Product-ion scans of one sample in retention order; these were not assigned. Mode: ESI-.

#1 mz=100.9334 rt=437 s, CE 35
Peak m/z  RelativeIntensity
100.9334  999
83.9306  687
94.7398  436
68.0302  412
63.1355  397
86.2639  392
63.8502  343
81.2708  341

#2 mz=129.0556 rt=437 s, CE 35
Peak m/z  RelativeIntensity
98.9389  999
85.0293  163
129.0554  137
61.9881  101
83.0811  55

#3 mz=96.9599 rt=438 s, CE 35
Peak m/z  RelativeIntensity
96.9598  999
79.9570  446
78.9587  326
90.9612  10

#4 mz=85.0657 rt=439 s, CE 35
Peak m/z  RelativeIntensity
56.4213  999
57.3243  982
59.2539  934
66.2262  904
72.3103  878
69.5087  866
76.9448  792

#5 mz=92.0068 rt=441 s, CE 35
Peak m/z  RelativeIntensity
72.9505  999
59.3243  960
59.8045  810

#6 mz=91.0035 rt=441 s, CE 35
Peak m/z  RelativeIntensity
70.9964  999
77.2073  973
74.2113  925
55.9084  899
72.3889  890
50.1296  878
72.9532  849

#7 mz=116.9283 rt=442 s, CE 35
Peak m/z  RelativeIntensity
99.9255  999
116.9282  829
73.0292  76
100.9256  35
71.0500  19
59.0136  12

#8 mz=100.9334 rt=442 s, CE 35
Peak m/z  RelativeIntensity
100.9333  999
53.2268  361
83.9306  352
83.4361  301

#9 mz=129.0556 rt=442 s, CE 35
Peak m/z  RelativeIntensity
98.9389  999
97.9309  94
129.0557  77
61.9881  71
121.1168  65
81.9721  59
69.8854  59

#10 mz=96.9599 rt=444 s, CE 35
Peak m/z  RelativeIntensity
96.9598  999
79.9570  430
78.9587  354
58.1241  13
69.8149  12
71.7306  12
69.2894  12
70.1341  12
61.5905  12

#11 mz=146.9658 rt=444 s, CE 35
Peak m/z  RelativeIntensity
61.9881  999
102.9318  37
89.0242  24
101.0243  17
128.8334  17
66.0207  16
127.9812  14

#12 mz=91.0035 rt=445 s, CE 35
Peak m/z  RelativeIntensity
53.1672  999
70.0225  926
81.1164  917
51.5332  911

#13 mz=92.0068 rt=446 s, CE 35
Peak m/z  RelativeIntensity
70.7362  999
60.9767  959
84.7778  951

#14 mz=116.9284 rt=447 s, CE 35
Peak m/z  RelativeIntensity
99.9255  999
116.9282  856
73.0291  60
100.9257  26
71.0499  19
59.0137  12

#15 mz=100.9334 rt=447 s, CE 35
Peak m/z  RelativeIntensity
100.9333  999
83.9307  484
57.0342  294
77.0248  212

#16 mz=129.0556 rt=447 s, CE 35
Peak m/z  RelativeIntensity
98.9389  999
129.0556  164
85.0292  143
97.9311  98
61.9881  80

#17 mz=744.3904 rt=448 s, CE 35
Peak m/z  RelativeIntensity
342.2137  999
145.0617  971
744.3886  643
184.0728  530
115.0509  492
127.0512  477
547.4676  386
443.2322  372
80.0155  363
179.8535  361
734.2399  356
228.1366  346
149.9837  337
56.9061  330
70.9186  322

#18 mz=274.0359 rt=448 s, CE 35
Peak m/z  RelativeIntensity
90.0347  999
274.0369  923
245.1402  555
134.0243  490
72.8822  460
104.9679  452
216.0262  429
54.9765  380

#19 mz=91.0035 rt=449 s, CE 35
Peak m/z  RelativeIntensity
70.7640  999
57.4304  891
54.0023  887
86.7037  887
71.4536  848

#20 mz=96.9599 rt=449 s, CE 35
Peak m/z  RelativeIntensity
96.9598  999
79.9570  445
78.9587  349
57.8992  12

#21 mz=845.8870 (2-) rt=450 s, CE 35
Peak m/z  RelativeIntensity
115.0510  999
109.0165  507
181.0978  449
402.2146  394
173.5377  308
145.0616  297
96.0087  284
73.0404  278
113.0716  252
225.0878  249
339.1673  211
224.1403  143
384.2037  98
180.1028  90
256.1454  90
255.1464  84
127.0509  74
295.1779  71
238.1197  71
827.7456  68
138.0551  62
145.0980  62

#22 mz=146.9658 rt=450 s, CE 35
Peak m/z  RelativeIntensity
61.9881  999
102.9317  57
74.0244  20
101.0243  20

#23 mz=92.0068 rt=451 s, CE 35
Peak m/z  RelativeIntensity
67.6733  999
55.0420  967
84.7161  958
64.5785  896
52.4486  821
64.6019  816

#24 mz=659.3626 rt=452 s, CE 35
Peak m/z  RelativeIntensity
88.0401  999
149.9851  972
127.0510  956
352.1512  940
149.9935  568
149.9762  563
155.0460  482
392.2727  468
150.0015  467
426.1759  433
73.9030  415
469.5552  412
150.0098  411
540.6427  393
411.2216  382
360.9894  368
155.0821  360
282.1674  338
133.8531  334
360.1370  328
117.0758  321
101.9393  319

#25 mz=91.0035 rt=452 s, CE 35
Peak m/z  RelativeIntensity
83.9888  999
52.2611  975
85.5548  948
64.0267  944
61.6465  915
71.5470  911
71.1020  900
52.5444  893
71.4631  890
51.8235  863
88.5959  779

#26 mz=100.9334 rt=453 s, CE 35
Peak m/z  RelativeIntensity
100.9333  999
83.9305  563
82.0609  228

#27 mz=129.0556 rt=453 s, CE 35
Peak m/z  RelativeIntensity
98.9389  999
129.0554  138
61.9880  111
85.0292  76
83.0573  54

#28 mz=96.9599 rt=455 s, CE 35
Peak m/z  RelativeIntensity
96.9598  999
79.9570  430
78.9587  335
65.5770  15
78.7217  13
84.7258  12

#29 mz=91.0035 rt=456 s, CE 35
Peak m/z  RelativeIntensity
67.5624  999
60.1017  925
72.5531  925
54.2985  872
68.0263  865

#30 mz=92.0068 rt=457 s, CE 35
Peak m/z  RelativeIntensity
87.0272  999
54.9691  853
54.9270  773
52.0492  701

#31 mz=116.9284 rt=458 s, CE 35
Peak m/z  RelativeIntensity
99.9255  999
116.9282  798
73.0292  66
100.9257  26
71.0499  19

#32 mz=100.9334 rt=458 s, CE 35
Peak m/z  RelativeIntensity
100.9333  999
83.9306  341
57.0344  233

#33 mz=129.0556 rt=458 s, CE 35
Peak m/z  RelativeIntensity
98.9388  999
129.0554  175
85.0293  130
54.9313  63
70.0119  57
60.8929  55

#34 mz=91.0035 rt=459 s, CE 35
Peak m/z  RelativeIntensity
54.9444  999
50.3332  990
77.7307  979
69.7217  909
53.3976  901
56.5397  827

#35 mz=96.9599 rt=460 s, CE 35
Peak m/z  RelativeIntensity
96.9598  999
79.9570  441
78.9588  381
71.0855  15
72.9716  13

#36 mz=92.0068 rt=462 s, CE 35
Peak m/z  RelativeIntensity
79.8681  999
66.0359  962
73.8543  936
59.2719  913
63.6511  869
56.4096  811
64.0302  800
60.4229  792

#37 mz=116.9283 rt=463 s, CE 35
Peak m/z  RelativeIntensity
99.9255  999
116.9282  836
73.0292  59
100.9255  23
71.0499  19

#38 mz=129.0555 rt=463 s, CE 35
Peak m/z  RelativeIntensity
98.9389  999
129.0554  126
97.9310  95
61.9881  55
85.0291  53
75.1084  50

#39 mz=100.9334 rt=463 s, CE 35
Peak m/z  RelativeIntensity
100.9333  999
83.9305  331
88.1057  262
93.9925  221

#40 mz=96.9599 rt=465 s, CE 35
Peak m/z  RelativeIntensity
96.9598  999
79.9571  465
78.9587  446
95.0426  18

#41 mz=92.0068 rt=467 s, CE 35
Peak m/z  RelativeIntensity
50.2030  999
67.7828  899
55.1667  853
62.5086  849
85.6654  832
56.6962  719

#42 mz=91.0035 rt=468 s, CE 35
Peak m/z  RelativeIntensity
60.7625  999
56.2099  997
75.1104  947
69.1539  932
66.9407  930
56.2778  916
50.3718  891
73.0207  875
65.4971  843
51.8847  838

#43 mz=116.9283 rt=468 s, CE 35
Peak m/z  RelativeIntensity
99.9255  999
116.9282  849
73.0291  49
100.9256  27
71.0499  22
59.0135  12

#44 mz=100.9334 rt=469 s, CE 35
Peak m/z  RelativeIntensity
100.9334  999
83.9307  363
62.0868  262

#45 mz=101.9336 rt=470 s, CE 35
Peak m/z  RelativeIntensity
81.2394  999
64.6246  958
58.5920  916
60.9319  856
67.8535  839
99.0301  772

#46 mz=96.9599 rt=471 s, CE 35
Peak m/z  RelativeIntensity
96.9598  999
79.9570  501
78.9587  407
81.9176  14

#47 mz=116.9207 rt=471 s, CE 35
Peak m/z  RelativeIntensity
99.9255  999
73.0291  64
100.9257  22
71.0499  21

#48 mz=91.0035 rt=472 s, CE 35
Peak m/z  RelativeIntensity
53.9993  999
62.1684  988
65.3054  864
55.6252  830
60.2393  800

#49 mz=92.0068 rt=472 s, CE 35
Peak m/z  RelativeIntensity
60.6728  999
50.6725  954
51.8195  952
50.9735  854

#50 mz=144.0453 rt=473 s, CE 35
Peak m/z  RelativeIntensity
144.0452  999
100.9332  951
61.8575  72
118.3651  70
85.1142  67
54.5853  66
58.7455  66
50.1596  65
112.2505  64
57.2776  63
61.6458  60
52.2636  55

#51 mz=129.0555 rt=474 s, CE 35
Peak m/z  RelativeIntensity
98.9388  999
129.0555  140
85.0292  71
61.9881  70
97.9307  44
98.9942  38

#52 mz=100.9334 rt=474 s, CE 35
Peak m/z  RelativeIntensity
100.9334  999
83.9308  383
74.0291  226

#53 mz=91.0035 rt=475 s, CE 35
Peak m/z  RelativeIntensity
85.2134  999
77.1528  946
77.1691  898
63.2143  881
73.9563  881
58.6417  834
50.6507  797

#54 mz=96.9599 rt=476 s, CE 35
Peak m/z  RelativeIntensity
96.9598  999
79.9570  405
78.9587  363
53.9378  16
62.0171  15

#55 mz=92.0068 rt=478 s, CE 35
Peak m/z  RelativeIntensity
69.6818  999
90.4755  929
61.0856  898
61.0912  803

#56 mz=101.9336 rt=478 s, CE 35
Peak m/z  RelativeIntensity
98.8633  999
91.8736  929
51.9421  918
101.9333  874

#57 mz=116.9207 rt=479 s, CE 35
Peak m/z  RelativeIntensity
99.9255  999
73.0292  53
100.9255  22
71.0499  14
99.0086  12
59.0135  12

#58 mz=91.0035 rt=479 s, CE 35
Peak m/z  RelativeIntensity
80.3797  999
52.6712  948
85.3568  943
56.2458  905
52.4311  825

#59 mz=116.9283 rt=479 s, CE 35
Peak m/z  RelativeIntensity
99.9255  999
116.9282  840
73.0292  59
100.9255  33
71.0499  21

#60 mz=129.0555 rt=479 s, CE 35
Peak m/z  RelativeIntensity
98.9389  999
129.0553  108
97.9311  94
85.0292  80
61.9881  59
78.8747  45
57.0631  42

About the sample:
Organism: Homo sapiens
MS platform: Thermo Fusion Tribrid Orbitrap
Study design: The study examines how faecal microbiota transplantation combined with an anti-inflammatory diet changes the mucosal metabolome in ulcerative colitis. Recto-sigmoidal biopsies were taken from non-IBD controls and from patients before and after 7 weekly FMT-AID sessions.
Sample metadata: material: colon biopsy; treatment: before FMT-AID; clinical group: ulcerative colitis; sample source: Biopsy; factor: Pre-FMT
Dataset: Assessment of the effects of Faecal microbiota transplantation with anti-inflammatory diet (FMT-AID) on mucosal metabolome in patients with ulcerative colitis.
